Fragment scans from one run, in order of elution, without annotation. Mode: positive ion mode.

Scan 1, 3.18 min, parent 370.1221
mz:156.1104 ab:9; mz:167.1640 ab:5; mz:294.1260 ab:15; mz:311.2553 ab:60; mz:312.2556 ab:27; mz:322.1369 ab:100; mz:338.0345 ab:43; mz:351.1097 ab:5; mz:352.1920 ab:7; mz:353.2150 ab:11

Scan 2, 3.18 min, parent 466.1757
mz:118.0190 ab:4; mz:128.9539 ab:7; mz:225.0044 ab:4; mz:258.1449 ab:4; mz:277.8079 ab:4; mz:337.0238 ab:23; mz:381.2026 ab:4; mz:386.8227 ab:4; mz:393.0872 ab:100; mz:449.1518 ab:5

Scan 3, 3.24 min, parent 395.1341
mz:185.1123 ab:29; mz:201.1027 ab:21; mz:239.1484 ab:14; mz:243.0822 ab:53; mz:275.1865 ab:25; mz:301.0636 ab:22; mz:319.1037 ab:100; mz:335.1620 ab:14; mz:363.1504 ab:33; mz:377.0799 ab:61

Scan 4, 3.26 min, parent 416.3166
mz:331.1463 ab:8; mz:356.2053 ab:18; mz:357.1948 ab:21; mz:358.1557 ab:11; mz:359.1673 ab:9; mz:380.2467 ab:11; mz:381.1947 ab:20; mz:384.2774 ab:11; mz:398.2474 ab:35; mz:399.2151 ab:100

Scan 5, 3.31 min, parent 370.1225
mz:156.0999 ab:5; mz:202.1456 ab:2; mz:294.0508 ab:11; mz:311.2145 ab:4; mz:312.3110 ab:2; mz:322.1774 ab:55; mz:338.0825 ab:24; mz:352.3184 ab:2; mz:353.2043 ab:3; mz:370.1195 ab:100

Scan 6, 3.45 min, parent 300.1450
mz:240.2321 ab:4; mz:242.1863 ab:2; mz:254.3045 ab:8; mz:258.2967 ab:3; mz:264.2351 ab:8; mz:268.2350 ab:6; mz:272.2914 ab:3; mz:282.1682 ab:27; mz:283.1244 ab:39; mz:300.1422 ab:100

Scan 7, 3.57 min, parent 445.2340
mz:271.2487 ab:10; mz:371.0617 ab:5; mz:384.6531 ab:5; mz:385.3001 ab:12; mz:387.0832 ab:9; mz:409.2285 ab:5; mz:413.1942 ab:5; mz:427.1716 ab:50; mz:428.2647 ab:100; mz:429.1568 ab:18

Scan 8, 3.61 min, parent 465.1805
mz:331.0968 ab:4; mz:377.0239 ab:3; mz:387.2066 ab:63; mz:408.2323 ab:3; mz:409.1400 ab:41; mz:433.1456 ab:100; mz:447.3622 ab:3

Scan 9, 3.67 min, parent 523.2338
mz:443.2862 ab:6; mz:461.4347 ab:5; mz:463.0823 ab:34; mz:465.1113 ab:100; mz:467.3124 ab:6; mz:477.3238 ab:5; mz:487.2596 ab:6; mz:504.5333 ab:10; mz:505.2956 ab:31; mz:506.1844 ab:22

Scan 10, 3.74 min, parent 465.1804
mz:331.1016 ab:4; mz:377.0669 ab:3; mz:387.1470 ab:63; mz:408.2509 ab:2; mz:409.0908 ab:33; mz:433.1353 ab:100

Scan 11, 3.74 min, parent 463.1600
mz:275.0084 ab:20; mz:351.0397 ab:20; mz:407.1024 ab:100

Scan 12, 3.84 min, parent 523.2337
mz:435.2652 ab:6; mz:461.2242 ab:6; mz:463.1244 ab:32; mz:465.1379 ab:100; mz:467.1056 ab:7; mz:479.1403 ab:9; mz:504.4959 ab:8; mz:505.3747 ab:36; mz:506.2745 ab:23; mz:514.8459 ab:25

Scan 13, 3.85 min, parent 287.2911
mz:104.0596 ab:10; mz:128.0677 ab:13; mz:147.0956 ab:100; mz:177.0953 ab:3; mz:201.1038 ab:13; mz:202.0305 ab:14; mz:241.2261 ab:3; mz:245.2165 ab:3; mz:259.2163 ab:4; mz:269.1378 ab:24

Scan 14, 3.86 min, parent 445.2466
mz:121.0659 ab:18; mz:133.0870 ab:18; mz:165.0905 ab:26; mz:166.0930 ab:14; mz:271.2063 ab:81; mz:300.1459 ab:20; mz:316.1844 ab:34; mz:386.7512 ab:13; mz:387.9502 ab:16; mz:445.2448 ab:100

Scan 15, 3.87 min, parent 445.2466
mz:271.2054 ab:11; mz:357.3675 ab:6; mz:385.1970 ab:7; mz:387.2618 ab:6; mz:399.2617 ab:6; mz:409.3918 ab:5; mz:426.1205 ab:5; mz:427.2462 ab:44; mz:428.3461 ab:100; mz:429.2244 ab:20

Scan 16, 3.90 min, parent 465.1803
mz:331.1438 ab:5; mz:377.0840 ab:3; mz:387.1737 ab:62; mz:408.3084 ab:3; mz:409.1252 ab:39; mz:433.1356 ab:100; mz:433.8449 ab:2

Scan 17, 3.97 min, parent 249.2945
mz:109.1020 ab:100; mz:217.2684 ab:6; mz:221.1230 ab:4; mz:231.1747 ab:3; mz:249.2943 ab:5

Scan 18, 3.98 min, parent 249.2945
mz:109.1076 ab:68; mz:217.2324 ab:100; mz:221.1102 ab:3; mz:231.1413 ab:14

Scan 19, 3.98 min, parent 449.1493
mz:147.1172 ab:3; mz:260.9925 ab:27; mz:336.0479 ab:4; mz:337.0240 ab:62; mz:369.1847 ab:3; mz:379.1801 ab:4; mz:391.1087 ab:7; mz:392.1108 ab:48; mz:393.0822 ab:100; mz:393.1162 ab:42

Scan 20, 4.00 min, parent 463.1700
mz:275.0085 ab:15; mz:351.0398 ab:17; mz:407.1025 ab:84; mz:463.1706 ab:100

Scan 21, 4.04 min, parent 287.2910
mz:104.0820 ab:12; mz:105.1227 ab:2; mz:128.0761 ab:12; mz:147.0833 ab:100; mz:269.1929 ab:3

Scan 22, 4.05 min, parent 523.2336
mz:377.1847 ab:4; mz:435.3003 ab:4; mz:463.1269 ab:16; mz:464.2752 ab:3; mz:465.2095 ab:100; mz:479.1717 ab:4; mz:480.4496 ab:4; mz:505.3157 ab:28; mz:506.1681 ab:43; mz:514.8080 ab:4

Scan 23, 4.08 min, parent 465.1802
mz:331.1573 ab:4; mz:377.1010 ab:3; mz:387.2134 ab:68; mz:408.2947 ab:3; mz:409.1564 ab:41; mz:433.1641 ab:100; mz:433.7752 ab:3

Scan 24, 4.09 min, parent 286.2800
mz:104.1184 ab:11; mz:128.0476 ab:17; mz:146.1010 ab:7; mz:147.0598 ab:100; mz:201.0336 ab:19; mz:268.1646 ab:3

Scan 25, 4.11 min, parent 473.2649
mz:329.2293 ab:3; mz:413.1527 ab:6; mz:415.1550 ab:5; mz:425.3439 ab:35; mz:427.2540 ab:3; mz:429.0553 ab:3; mz:455.0855 ab:10; mz:456.1821 ab:6; mz:462.0997 ab:4; mz:467.4066 ab:100

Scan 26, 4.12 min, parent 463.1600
mz:275.0087 ab:11; mz:351.0402 ab:17; mz:407.1030 ab:100; mz:463.1664 ab:34

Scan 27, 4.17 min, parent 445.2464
mz:313.1789 ab:4; mz:333.2279 ab:4; mz:341.0575 ab:4; mz:385.1611 ab:11; mz:387.1127 ab:4; mz:389.1087 ab:4; mz:413.2484 ab:4; mz:427.2612 ab:45; mz:428.3483 ab:100; mz:429.1333 ab:23

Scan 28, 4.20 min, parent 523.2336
mz:393.2239 ab:3; mz:420.1152 ab:4; mz:435.4179 ab:4; mz:463.2401 ab:11; mz:465.1903 ab:100; mz:467.2971 ab:4; mz:479.0805 ab:4; mz:505.2073 ab:9; mz:506.3059 ab:7; mz:517.3771 ab:4

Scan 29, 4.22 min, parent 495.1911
mz:369.2224 ab:14; mz:439.1301 ab:100; mz:439.8444 ab:3

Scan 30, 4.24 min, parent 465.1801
mz:331.1132 ab:4; mz:377.1080 ab:3; mz:387.1563 ab:62; mz:387.8432 ab:2; mz:409.0707 ab:59; mz:433.1262 ab:100; mz:433.7717 ab:3

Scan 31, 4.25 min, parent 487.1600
mz:427.1915 ab:25; mz:431.1575 ab:43; mz:439.9769 ab:100; mz:455.3139 ab:25; mz:468.3882 ab:25; mz:469.2424 ab:93; mz:470.2348 ab:28; mz:482.0522 ab:44

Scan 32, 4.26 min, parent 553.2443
mz:423.2835 ab:2; mz:465.2882 ab:5; mz:466.2538 ab:3; mz:480.7253 ab:3; mz:493.2820 ab:6; mz:495.1826 ab:100; mz:509.2742 ab:3; mz:534.5753 ab:2; mz:535.2679 ab:7; mz:544.8433 ab:8

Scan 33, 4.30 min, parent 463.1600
mz:275.0084 ab:12; mz:351.0397 ab:22; mz:407.1024 ab:100; mz:463.1653 ab:26

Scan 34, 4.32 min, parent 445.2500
mz:313.2197 ab:17; mz:357.1463 ab:19; mz:369.3692 ab:16; mz:385.2281 ab:38; mz:387.1856 ab:30; mz:389.1765 ab:23; mz:427.3181 ab:100; mz:428.2577 ab:65; mz:429.0743 ab:95; mz:436.7069 ab:22

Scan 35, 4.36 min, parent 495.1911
mz:313.1270 ab:2; mz:369.2191 ab:13; mz:385.2260 ab:3; mz:439.1653 ab:100; mz:439.8376 ab:4; mz:463.1348 ab:2

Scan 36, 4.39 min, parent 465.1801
mz:331.1510 ab:4; mz:377.1108 ab:2; mz:387.2008 ab:66; mz:408.1743 ab:5; mz:409.1336 ab:28; mz:433.1666 ab:100; mz:433.7750 ab:4

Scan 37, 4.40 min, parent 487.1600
mz:352.8281 ab:10; mz:431.2914 ab:9; mz:440.0460 ab:100; mz:469.3568 ab:10; mz:482.1120 ab:25

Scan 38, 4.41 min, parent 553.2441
mz:465.2238 ab:10; mz:466.2716 ab:3; mz:493.1969 ab:3; mz:495.2042 ab:100; mz:496.1471 ab:2; mz:535.3260 ab:6; mz:544.1949 ab:3; mz:544.9222 ab:5

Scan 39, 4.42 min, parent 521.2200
mz:401.2798 ab:23; mz:443.4323 ab:25; mz:444.2322 ab:23; mz:461.1425 ab:48; mz:463.3078 ab:49; mz:476.9618 ab:20; mz:485.5212 ab:28; mz:502.5489 ab:20; mz:503.2708 ab:100; mz:504.3693 ab:24

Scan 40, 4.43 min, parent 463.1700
mz:275.0084 ab:9; mz:351.0398 ab:18; mz:407.1025 ab:100; mz:463.1654 ab:26

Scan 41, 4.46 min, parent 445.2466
mz:327.2003 ab:18; mz:333.2076 ab:18; mz:357.2997 ab:33; mz:385.1127 ab:51; mz:387.4053 ab:73; mz:409.2261 ab:31; mz:426.5050 ab:23; mz:427.2592 ab:100; mz:428.3900 ab:28; mz:429.1518 ab:82

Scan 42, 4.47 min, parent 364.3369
mz:163.1172 ab:21; mz:164.1234 ab:63; mz:192.0962 ab:7; mz:192.1183 ab:8; mz:205.1056 ab:51; mz:206.1117 ab:100; mz:207.1178 ab:23; mz:224.1448 ab:60; mz:303.3097 ab:24; mz:304.3160 ab:65

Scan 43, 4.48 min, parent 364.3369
mz:206.1360 ab:10; mz:223.2753 ab:6; mz:224.1610 ab:100; mz:225.1367 ab:6; mz:303.3274 ab:12; mz:304.3295 ab:24; mz:331.3834 ab:46; mz:332.3250 ab:100; mz:345.3590 ab:17; mz:346.3531 ab:18

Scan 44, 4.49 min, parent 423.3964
mz:240.2639 ab:12; mz:265.1226 ab:11; mz:335.3094 ab:11; mz:363.4069 ab:30; mz:365.1404 ab:30; mz:367.1637 ab:42; mz:378.2419 ab:10; mz:387.3572 ab:23; mz:405.2613 ab:100; mz:406.1936 ab:19

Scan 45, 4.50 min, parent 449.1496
mz:147.1169 ab:5; mz:260.9926 ab:33; mz:337.0242 ab:56; mz:354.1915 ab:4; mz:393.0867 ab:100; mz:449.1487 ab:41

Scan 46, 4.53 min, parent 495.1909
mz:369.1798 ab:15; mz:439.0989 ab:100; mz:440.0551 ab:3

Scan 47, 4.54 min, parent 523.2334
mz:397.2706 ab:4; mz:451.2924 ab:5; mz:463.2462 ab:8; mz:465.1552 ab:100; mz:467.1277 ab:14; mz:485.2256 ab:6; mz:488.5317 ab:4; mz:505.3605 ab:13; mz:517.1015 ab:9; mz:517.8859 ab:5

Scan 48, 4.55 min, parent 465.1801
mz:331.1473 ab:4; mz:377.0633 ab:2; mz:387.1718 ab:64; mz:387.9280 ab:2; mz:409.0771 ab:31; mz:433.1552 ab:100

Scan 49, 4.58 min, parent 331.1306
mz:83.0585 ab:11; mz:101.0634 ab:4; mz:175.0096 ab:68; mz:181.0398 ab:7; mz:227.0595 ab:10; mz:231.0684 ab:42; mz:271.1847 ab:2; mz:275.0373 ab:100; mz:303.2947 ab:8; mz:313.1980 ab:9

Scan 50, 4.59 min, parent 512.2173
mz:440.3601 ab:9; mz:441.3643 ab:5; mz:452.1894 ab:9; mz:467.1704 ab:6; mz:470.0755 ab:5; mz:476.3714 ab:7; mz:477.2755 ab:5; mz:494.1953 ab:21; mz:495.3543 ab:100; mz:506.1145 ab:5

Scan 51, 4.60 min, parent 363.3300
mz:163.1171 ab:48; mz:164.1232 ab:53; mz:204.0992 ab:13; mz:205.1054 ab:88; mz:206.1116 ab:100; mz:207.1178 ab:19; mz:223.1384 ab:27; mz:224.1446 ab:48; mz:302.3034 ab:21; mz:303.3094 ab:80

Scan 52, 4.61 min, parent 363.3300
mz:205.1507 ab:7; mz:206.1089 ab:6; mz:223.1602 ab:36; mz:224.1587 ab:60; mz:302.3258 ab:9; mz:303.2971 ab:27; mz:330.3709 ab:32; mz:331.3326 ab:100; mz:344.3751 ab:15; mz:345.3254 ab:30

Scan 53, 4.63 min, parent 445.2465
mz:273.0304 ab:22; mz:297.1991 ab:22; mz:305.0339 ab:44; mz:360.2460 ab:45; mz:385.2557 ab:59; mz:387.2429 ab:60; mz:404.4196 ab:16; mz:427.2672 ab:20; mz:428.1726 ab:39; mz:429.1273 ab:100

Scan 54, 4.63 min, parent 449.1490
mz:147.1170 ab:5; mz:260.9927 ab:36; mz:337.0243 ab:54; mz:354.1916 ab:5; mz:393.0868 ab:100; mz:449.1492 ab:43

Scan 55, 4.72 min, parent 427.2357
mz:185.1518 ab:38; mz:269.2092 ab:41; mz:297.1846 ab:31; mz:315.2792 ab:100; mz:339.1916 ab:22; mz:367.2364 ab:28; mz:381.2073 ab:22; mz:391.1613 ab:21; mz:409.1701 ab:97; mz:410.2967 ab:50

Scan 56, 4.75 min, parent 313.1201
mz:83.0796 ab:58; mz:138.1143 ab:13; mz:153.1597 ab:3; mz:175.0166 ab:25; mz:227.0418 ab:9; mz:253.0798 ab:4; mz:257.0359 ab:100; mz:267.1793 ab:5; mz:271.2546 ab:4; mz:295.1156 ab:19

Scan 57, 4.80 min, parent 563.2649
mz:333.1282 ab:15; mz:475.0336 ab:11; mz:503.2598 ab:20; mz:505.0833 ab:42; mz:507.2274 ab:100; mz:527.1673 ab:10; mz:544.4910 ab:10; mz:545.3421 ab:49; mz:546.2010 ab:12; mz:563.2715 ab:64

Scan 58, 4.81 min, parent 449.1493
mz:147.1170 ab:4; mz:260.9927 ab:28; mz:337.0243 ab:54; mz:354.1909 ab:5; mz:392.1453 ab:2; mz:393.0870 ab:100; mz:449.1496 ab:38

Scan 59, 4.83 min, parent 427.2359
mz:185.1159 ab:52; mz:269.1738 ab:23; mz:315.2903 ab:100; mz:327.3377 ab:27; mz:339.3363 ab:27; mz:353.3360 ab:22; mz:367.0797 ab:25; mz:373.3022 ab:20; mz:409.3282 ab:75; mz:410.3713 ab:59

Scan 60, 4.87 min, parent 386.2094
mz:278.9875 ab:2; mz:313.2009 ab:6; mz:314.0917 ab:10; mz:326.2183 ab:6; mz:327.1273 ab:2; mz:345.2988 ab:2; mz:350.3238 ab:7; mz:351.1647 ab:5; mz:368.2446 ab:16; mz:369.2682 ab:100

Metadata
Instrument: LTQ Velos ETD
Study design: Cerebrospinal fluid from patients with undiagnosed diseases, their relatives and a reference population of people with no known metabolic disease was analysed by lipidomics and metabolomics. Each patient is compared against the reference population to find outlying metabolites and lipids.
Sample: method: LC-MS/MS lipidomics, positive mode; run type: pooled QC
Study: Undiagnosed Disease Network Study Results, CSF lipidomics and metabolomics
